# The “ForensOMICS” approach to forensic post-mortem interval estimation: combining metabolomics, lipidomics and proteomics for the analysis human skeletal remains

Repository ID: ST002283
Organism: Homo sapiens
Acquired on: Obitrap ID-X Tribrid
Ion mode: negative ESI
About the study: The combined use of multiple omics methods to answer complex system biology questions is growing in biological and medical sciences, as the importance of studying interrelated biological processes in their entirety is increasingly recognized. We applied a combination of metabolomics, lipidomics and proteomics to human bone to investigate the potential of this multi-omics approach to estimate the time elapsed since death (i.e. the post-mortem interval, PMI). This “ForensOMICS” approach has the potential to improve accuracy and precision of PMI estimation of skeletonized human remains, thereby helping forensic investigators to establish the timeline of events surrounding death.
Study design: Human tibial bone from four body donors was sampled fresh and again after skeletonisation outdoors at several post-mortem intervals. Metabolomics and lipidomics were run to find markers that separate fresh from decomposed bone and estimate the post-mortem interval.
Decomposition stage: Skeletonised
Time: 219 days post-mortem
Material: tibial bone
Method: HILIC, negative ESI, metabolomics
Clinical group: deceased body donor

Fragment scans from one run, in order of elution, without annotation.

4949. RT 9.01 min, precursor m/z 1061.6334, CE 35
[119.1131,621] [121.9555,566] [124.8618,699] [136.1248,630] [163.8031,842] [229.0332,893] [430.2755,878] [435.1106,999] [453.9287,893] [928.2878,938]

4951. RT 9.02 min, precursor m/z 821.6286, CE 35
[91.8819,45] [97.8720,54] [102.0443,51] [122.9710,75] [126.8847,62] [168.0422,86] [228.9604,84] [262.8612,94] [384.7720,87] [402.9286,101] [633.7905,112] [771.6356,999]

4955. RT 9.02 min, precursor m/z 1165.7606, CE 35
[123.0320,588] [123.8618,581] [124.1181,615] [134.9146,598] [271.2868,974] [285.8937,901] [350.2747,861] [403.8640,898] [458.9228,859] [463.0503,948] [1059.0193,999] [1103.6654,933]

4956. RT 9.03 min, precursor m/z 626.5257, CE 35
[85.9934,751] [88.0272,780] [120.8435,874] [126.1466,766] [181.8085,818] [181.9153,766] [231.1090,774] [267.7097,907] [513.7619,999] [517.2377,898]

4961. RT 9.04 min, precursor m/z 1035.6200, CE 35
[101.0017,447] [113.8412,508] [162.1738,667] [167.8730,805] [211.8723,697] [231.1957,798] [264.8028,877] [440.2390,979] [471.8076,889] [722.6994,922] [726.3897,999] [783.4850,984] [897.6499,928] [905.3260,946]

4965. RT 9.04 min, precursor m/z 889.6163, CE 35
[95.9137,410] [96.9913,608] [110.0097,429] [129.9025,611] [151.1559,596] [172.0034,671] [178.1936,634] [179.1794,663] [198.0509,683] [245.8443,771] [259.9510,682] [331.1261,743] [709.3492,823] [763.6241,829] [843.6695,999]

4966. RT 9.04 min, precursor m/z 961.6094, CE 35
[119.1400,421] [141.0764,562] [161.8417,534] [174.9550,999] [186.0179,540] [237.2654,566] [289.1358,696] [344.7928,644] [513.8067,840]

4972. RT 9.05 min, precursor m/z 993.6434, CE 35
[98.0164,409] [149.8247,559] [155.8347,629] [221.8674,691] [247.0990,796] [247.9846,654] [296.6919,690] [394.6729,678] [398.0929,770] [457.3859,867] [563.1940,783] [991.4904,999]

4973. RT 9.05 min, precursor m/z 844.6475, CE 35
[100.9329,132] [115.9198,53] [158.9746,157] [618.5795,133] [630.4898,41] [798.6433,999]

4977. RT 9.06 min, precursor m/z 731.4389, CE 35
[118.0512,83] [130.0512,67] [374.2924,148] [375.2954,158] [462.2870,119] [463.2903,226] [552.3380,67] [553.3411,220] [595.3876,236] [684.6158,43] [685.4382,363] [685.6204,999]

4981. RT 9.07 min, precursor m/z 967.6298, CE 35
[116.9511,470] [120.8928,511] [122.8307,547] [134.0045,543] [285.2469,745] [474.2436,820] [521.5383,841] [667.2368,851] [686.1928,999] [771.6400,999] [789.0532,843] [807.0127,925] [841.6484,822]

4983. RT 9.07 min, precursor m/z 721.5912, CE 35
[118.0511,96] [130.0511,76] [374.2918,188] [375.2955,116] [685.6203,999] [721.5969,159]

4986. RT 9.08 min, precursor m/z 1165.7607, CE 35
[120.8544,685] [136.1370,728] [149.0305,667] [191.0419,777] [250.9329,852] [251.1802,957] [488.4815,975] [602.7375,999]

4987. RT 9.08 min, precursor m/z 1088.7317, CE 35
[131.9498,183] [222.1237,252] [226.8433,229] [306.8779,260] [539.1561,267] [553.5856,299] [712.9944,270] [741.2368,293] [815.5221,273] [916.4374,277] [1020.7403,999]

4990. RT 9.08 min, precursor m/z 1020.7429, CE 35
[145.9921,52] [156.1982,56] [163.9163,50] [350.3385,58] [381.9360,76] [602.9689,71] [616.4680,114] [858.6904,138] [1020.7430,999]

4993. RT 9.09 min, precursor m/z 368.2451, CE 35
[68.0329,181] [118.8738,194] [183.0495,184] [195.9499,236] [199.0445,231] [224.0757,722] [296.0973,612] [324.0916,999]

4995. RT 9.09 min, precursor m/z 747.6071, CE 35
[94.9621,523] [122.1653,602] [427.2285,999] [472.2603,806] [490.3456,981] [493.5746,794] [611.3516,847] [651.8502,862]

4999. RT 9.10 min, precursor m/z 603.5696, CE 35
[76.1052,92] [88.1160,92] [148.0891,115] [180.1264,106] [195.9009,95] [199.1690,195] [219.7921,104] [227.2011,187] [253.2159,278] [278.9588,96] [281.2473,195] [420.4605,103] [462.4325,101] [521.9938,107] [570.0742,99] [578.1320,96] [603.5699,999]

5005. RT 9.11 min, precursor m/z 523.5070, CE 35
[79.1063,59] [93.9621,62] [134.9535,68] [144.1815,65] [270.9416,70] [345.0461,70] [345.1783,64] [488.8444,75] [523.5075,999]

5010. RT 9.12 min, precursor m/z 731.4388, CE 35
[100.9336,58] [118.0506,48] [130.0511,97] [158.9754,73] [177.8375,40] [374.2926,107] [375.2371,48] [375.2950,95] [376.2427,59] [462.2879,187] [463.2902,461] [552.3384,143] [553.3401,426] [594.3846,72] [595.3882,331] [685.4384,694] [685.6202,999]

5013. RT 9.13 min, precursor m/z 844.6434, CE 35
[100.9329,999] [102.0270,448] [118.1054,458] [124.1171,653] [158.9749,736] [186.2202,612] [222.0109,633] [223.7393,692] [289.2962,612] [315.0808,781] [325.1320,725] [391.1147,815] [761.6349,805] [761.9049,998] [799.6515,978]

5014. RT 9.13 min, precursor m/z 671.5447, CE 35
[147.1005,440] [208.2567,422] [406.2373,494] [440.8528,424] [465.5162,479] [559.0340,492] [603.5677,664] [671.5546,999]

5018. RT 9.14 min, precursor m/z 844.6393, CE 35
[94.1084,400] [95.9692,419] [100.9330,669] [144.8292,711] [310.8373,845] [423.2614,883] [585.5664,984] [638.8667,774] [799.6493,999]

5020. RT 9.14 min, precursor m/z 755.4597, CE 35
[100.9330,78] [111.1125,66] [115.8884,74] [134.9328,96] [158.9746,235] [187.0018,111] [200.8058,104] [265.8606,122] [281.1260,134] [305.0125,109] [353.1848,130] [431.2938,111] [577.3576,777] [619.4045,353] [709.4548,999]

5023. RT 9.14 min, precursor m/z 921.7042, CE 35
[101.8606,196] [112.9849,776] [130.8353,209] [141.8308,225] [158.1690,257] [159.9774,268] [363.1805,347] [373.3124,339] [432.4612,333] [520.4520,408] [595.8997,357] [744.3976,488] [744.6062,999] [750.0091,379] [783.7855,362] [835.2732,395] [853.0184,342] [876.7054,435]

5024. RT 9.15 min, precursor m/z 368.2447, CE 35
[83.8978,206] [85.9891,181] [199.0439,267] [224.0759,651] [296.0968,381] [324.0918,999] [347.7747,205]

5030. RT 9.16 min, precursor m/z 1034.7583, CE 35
[104.0877,14] [114.9727,21] [114.9765,30] [137.0428,18] [156.8184,23] [197.1654,21] [259.0195,24] [278.7317,24] [286.7344,22] [339.3371,23] [468.4817,25] [478.1125,26] [630.4832,88] [872.7068,163] [1034.7576,999]

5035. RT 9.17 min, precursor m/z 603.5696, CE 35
[102.0881,81] [199.1686,177] [222.0755,79] [225.1845,242] [227.2003,287] [237.8793,88] [253.2157,131] [258.0576,93] [377.1994,88] [411.4922,83] [418.2526,82] [424.3724,83] [511.1156,84] [516.4970,93] [603.5699,999]

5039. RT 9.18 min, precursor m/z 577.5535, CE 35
[104.0493,73] [124.0758,81] [141.9173,94] [167.9165,76] [174.9549,102] [199.1688,128] [281.2470,290] [283.2626,377] [304.9112,230] [504.0360,75] [577.5535,999]

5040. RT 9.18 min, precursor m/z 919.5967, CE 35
[100.9329,102] [115.9198,59] [158.9744,114] [248.0353,41] [481.1943,41] [597.0219,44] [741.6044,999] [863.0854,41] [873.6998,240]

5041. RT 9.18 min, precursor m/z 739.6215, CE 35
[88.8628,20] [110.0901,34] [132.0557,45] [133.9003,37] [141.0560,40] [149.0436,37] [236.1038,71] [293.1749,57] [315.9602,48] [331.7343,52] [395.8087,47] [413.1520,46] [459.2863,48] [558.0278,50] [667.5969,69] [739.6214,999]

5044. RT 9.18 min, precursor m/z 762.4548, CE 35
[93.1158,392] [103.1224,455] [109.8594,459] [122.0067,513] [136.0430,593] [157.1255,571] [212.0174,804] [231.8996,798] [467.5565,720] [717.3911,999]

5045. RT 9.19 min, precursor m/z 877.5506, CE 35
[100.9327,110] [115.9199,62] [158.9742,79] [609.5084,57] [699.5570,999] [741.6038,705] [831.6531,611]

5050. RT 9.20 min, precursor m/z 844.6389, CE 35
[100.9330,451] [180.9601,376] [197.1748,366] [198.8130,370] [253.3015,388] [287.2468,412] [342.8751,365] [381.1713,404] [396.7144,456] [397.4883,439] [447.1144,402] [487.8372,389] [533.1835,430] [538.9195,449] [589.1151,431] [732.5983,447] [785.6504,999] [833.3821,447]

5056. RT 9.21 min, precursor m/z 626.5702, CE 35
[87.8903,683] [263.7269,864] [295.1807,762] [377.9831,764] [470.3539,759] [507.2092,999]

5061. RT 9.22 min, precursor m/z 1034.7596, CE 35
[114.9769,36] [124.1382,31] [232.0367,41] [261.7533,41] [351.3221,45] [546.0016,42] [630.4850,147] [872.7092,178] [885.7103,44] [1034.7588,999]

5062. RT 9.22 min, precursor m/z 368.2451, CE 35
[82.0920,161] [147.9854,195] [157.8560,181] [183.0502,221] [199.0445,349] [224.0755,336] [296.0966,549] [324.0918,999]

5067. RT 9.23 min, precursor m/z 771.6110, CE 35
[653.5840,74] [725.6053,999] [771.6086,110]

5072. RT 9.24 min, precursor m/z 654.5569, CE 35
[86.1598,294] [94.3255,241] [107.0858,234] [140.6538,226] [147.2610,281] [147.2890,263] [147.2965,571] [147.3062,677] [147.3160,919] [147.3251,360] [147.3340,264] [147.3435,322] [157.2422,276] [173.4015,999] [173.4111,834] [193.6562,234] [263.3994,262] [545.5162,300]

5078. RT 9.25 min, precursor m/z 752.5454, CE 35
[86.9570,145] [98.8963,168] [100.9330,640] [112.9849,459] [115.9199,459] [122.1190,198] [123.1022,222] [124.0012,250] [131.9155,208] [139.0062,286] [139.8716,227] [158.9742,880] [163.1225,253] [219.0591,245] [250.0661,290] [258.7199,289] [327.0972,319] [706.4991,999]

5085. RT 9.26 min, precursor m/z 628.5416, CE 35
[76.9517,496] [79.0953,468] [81.9569,424] [88.0809,500] [112.0526,504] [142.0771,498] [169.8664,434] [235.9133,512] [383.7516,627] [401.8293,463] [413.3147,497] [624.0231,608] [628.5436,999]

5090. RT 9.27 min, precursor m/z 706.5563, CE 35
[112.9857,999] [163.8335,146] [178.9697,156] [216.2103,143] [355.0027,125] [393.6562,138] [490.7436,134] [616.5463,132] [660.5948,280]

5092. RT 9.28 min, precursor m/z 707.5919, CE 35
[91.9384,292] [112.9858,999] [124.1491,392] [129.9490,356] [141.1762,295] [179.9769,270] [255.0034,351] [330.8021,322] [544.6071,371] [594.0992,337]

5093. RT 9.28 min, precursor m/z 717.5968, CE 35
[85.9820,411] [90.9315,421] [101.8832,637] [201.1812,476] [254.3157,448] [314.2792,519] [572.5541,491] [627.5212,999] [681.6221,604] [717.5961,782]

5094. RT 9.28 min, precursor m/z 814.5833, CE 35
[100.9329,760] [115.9200,452] [120.0277,43] [144.9238,43] [158.9744,999] [244.8789,58] [385.8680,54] [785.6745,58] [810.6116,61]

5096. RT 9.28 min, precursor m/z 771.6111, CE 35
[653.5841,61] [725.6053,999] [771.6102,145]

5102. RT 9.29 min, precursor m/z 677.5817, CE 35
[84.0085,999] [142.8332,710] [180.9511,782] [517.1724,796] [563.3680,744]

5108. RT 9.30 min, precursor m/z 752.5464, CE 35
[96.9593,123] [100.9328,722] [112.9849,264] [115.9199,403] [139.0061,135] [152.0318,128] [158.9744,999] [162.8349,167] [181.0249,128] [182.9710,131] [189.1703,145] [198.9525,153] [220.2707,143] [226.0926,170] [338.4166,157] [524.4611,231] [604.0841,195] [706.4962,806]

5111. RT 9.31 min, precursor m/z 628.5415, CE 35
[107.1025,697] [312.3709,819] [314.8811,787] [317.9642,811] [351.4079,999] [429.7895,772] [469.2444,751] [488.1343,781] [583.5212,883] [628.5456,997]

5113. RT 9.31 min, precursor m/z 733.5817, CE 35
[88.0957,99] [112.9848,133] [118.9949,108] [119.0230,140] [131.9497,126] [268.2968,186] [289.2451,188] [322.7906,186] [361.0987,174] [428.2280,169] [555.3343,198] [566.3417,179] [575.3263,189] [597.3857,266] [627.5182,999] [687.4285,276] [687.5753,959] [717.7952,215]

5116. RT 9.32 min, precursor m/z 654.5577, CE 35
[100.0872,281] [161.8785,284] [244.8170,310] [273.9785,280] [309.3149,999] [355.3203,758] [383.3900,328] [398.3617,311] [410.3623,473] [448.8883,298] [483.5692,298]

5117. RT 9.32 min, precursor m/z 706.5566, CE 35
[110.1274,212] [112.9857,999] [145.9441,266] [166.0890,267] [300.1155,256] [303.0062,256] [387.4122,271] [612.5692,286] [616.5482,510] [699.2131,259]

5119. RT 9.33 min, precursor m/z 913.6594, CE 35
[105.0420,47] [112.1460,61] [112.9849,66] [113.9811,48] [173.8279,64] [181.8173,68] [235.0169,68] [695.3857,86] [740.7200,83] [777.5474,198] [785.6459,96] [849.5786,86] [867.5994,999]

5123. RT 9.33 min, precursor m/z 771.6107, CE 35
[653.5850,75] [725.6046,999] [771.6082,202]

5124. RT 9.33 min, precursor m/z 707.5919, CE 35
[83.0532,467] [94.0104,424] [112.9855,999] [217.7606,523] [303.3658,503] [385.1540,476]

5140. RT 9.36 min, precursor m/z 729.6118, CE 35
[267.2157,884] [310.9903,726] [311.2053,999] [417.3200,807] [526.3086,824]

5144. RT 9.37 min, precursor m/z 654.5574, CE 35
[106.0634,686] [114.9589,674] [125.9308,750] [164.8582,689] [178.9150,691] [194.9308,582] [228.8791,752] [624.0111,725] [625.3607,738] [641.1618,999]

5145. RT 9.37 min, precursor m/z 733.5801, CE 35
[112.9851,109] [124.1281,88] [152.9613,107] [174.9176,100] [176.8864,98] [178.1479,116] [259.0399,118] [261.2686,137] [309.1389,141] [310.7879,128] [358.8563,138] [362.2253,141] [374.4560,135] [465.2852,183] [555.3342,157] [627.5175,999] [687.4305,442] [687.5747,793]

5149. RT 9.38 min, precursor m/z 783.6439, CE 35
[97.9037,41] [118.0505,62] [130.0497,59] [147.1753,42] [374.2890,173] [421.6576,64] [444.0681,73] [627.7433,63] [698.6274,999]

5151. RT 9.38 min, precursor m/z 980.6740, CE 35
[97.9669,292] [125.0269,384] [125.8761,427] [147.0145,396] [235.8900,564] [289.1616,510] [352.2528,694] [518.3285,668] [935.6716,999] [966.4821,646]

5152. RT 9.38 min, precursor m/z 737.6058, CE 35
[118.0501,56] [130.0500,47] [374.2888,115] [375.2921,130] [699.6305,999] [701.6373,134] [737.6062,155]

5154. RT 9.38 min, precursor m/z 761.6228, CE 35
[95.1144,298] [99.0368,267] [112.9851,421] [118.8798,305] [134.8311,366] [142.9380,362] [156.9584,388] [161.9904,531] [179.0691,453] [222.7461,628] [234.1744,455] [301.0671,496] [352.8265,510] [478.2634,523] [625.5057,999] [698.6230,673] [725.6472,817] [743.7473,679]

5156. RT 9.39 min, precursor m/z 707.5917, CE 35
[86.7878,84] [90.3507,97] [90.9018,91] [96.1934,90] [173.4019,999] [173.4115,468] [438.2133,104] [612.5886,95]

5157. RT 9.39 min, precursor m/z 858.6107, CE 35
[100.9328,319] [115.9198,174] [158.9743,468] [632.5958,155] [776.5498,71] [794.5574,178] [812.6583,999]

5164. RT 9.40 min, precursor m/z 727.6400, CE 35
[96.0421,105] [112.9854,239] [115.8519,108] [121.1257,102] [151.9173,99] [213.9453,118] [336.3361,125] [457.0544,118] [626.2767,112] [681.6254,999]

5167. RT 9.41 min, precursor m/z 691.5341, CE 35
[628.5204,733] [646.5311,999]

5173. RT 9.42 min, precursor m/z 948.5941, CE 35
[112.9849,999] [120.8787,178] [126.9347,177] [126.9401,177] [129.0642,202] [133.0401,181] [138.0546,210] [146.0385,215] [160.7966,222] [245.7376,240] [248.9604,297] [254.8786,235] [256.8873,232] [764.0602,299] [784.2663,266] [804.2263,266] [812.9032,279]

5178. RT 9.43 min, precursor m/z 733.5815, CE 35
[96.8629,61] [112.9852,96] [136.8319,121] [149.0702,137] [152.9953,112] [279.9560,140] [348.2305,126] [424.1638,152] [429.5211,139] [463.2881,158] [588.2094,140] [597.3862,156] [627.5173,866] [687.4308,305] [687.5753,999] [710.3123,135]

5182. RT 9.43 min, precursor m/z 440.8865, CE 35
[98.1377,56] [112.0573,65] [124.1573,65] [145.0366,59] [146.9603,335] [174.9552,999] [248.9915,73] [304.9124,789] [327.8986,62] [393.4220,59]

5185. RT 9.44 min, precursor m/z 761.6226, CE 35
[96.1316,400] [112.9849,591] [113.0384,458] [114.9927,524] [130.1671,617] [175.8151,636] [277.0028,739] [288.8588,999] [337.8547,800] [512.3014,709] [625.5024,930] [650.0917,873] [673.1709,875]

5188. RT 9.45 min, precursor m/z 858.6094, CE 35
[98.9806,51] [100.9329,735] [113.0231,67] [115.9199,365] [134.1254,76] [158.9744,999] [282.7919,95] [291.7045,99] [308.0880,95] [323.9880,112] [325.7069,100] [530.9487,105] [594.3164,118] [676.1528,96] [688.8751,92] [776.5457,205] [794.5573,786] [812.6583,489]

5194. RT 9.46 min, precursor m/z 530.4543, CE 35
[71.0845,18] [75.8827,18] [84.0083,51] [132.8458,19] [259.1580,19] [270.2166,17] [366.0655,17] [427.1267,18] [495.0438,21] [512.6525,19] [530.4542,999]

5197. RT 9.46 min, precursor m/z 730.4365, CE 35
[100.9334,122] [151.9341,88] [151.9407,117] [158.9749,91] [264.2268,75] [265.9384,99] [307.7965,78] [332.1739,79] [396.7351,77] [447.2809,91] [462.2871,278] [463.2903,502] [552.3328,174] [553.3401,609] [594.3852,100] [595.3881,570] [685.4375,999] [705.0759,97]

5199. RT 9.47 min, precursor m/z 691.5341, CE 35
[628.5201,734] [646.5308,999]
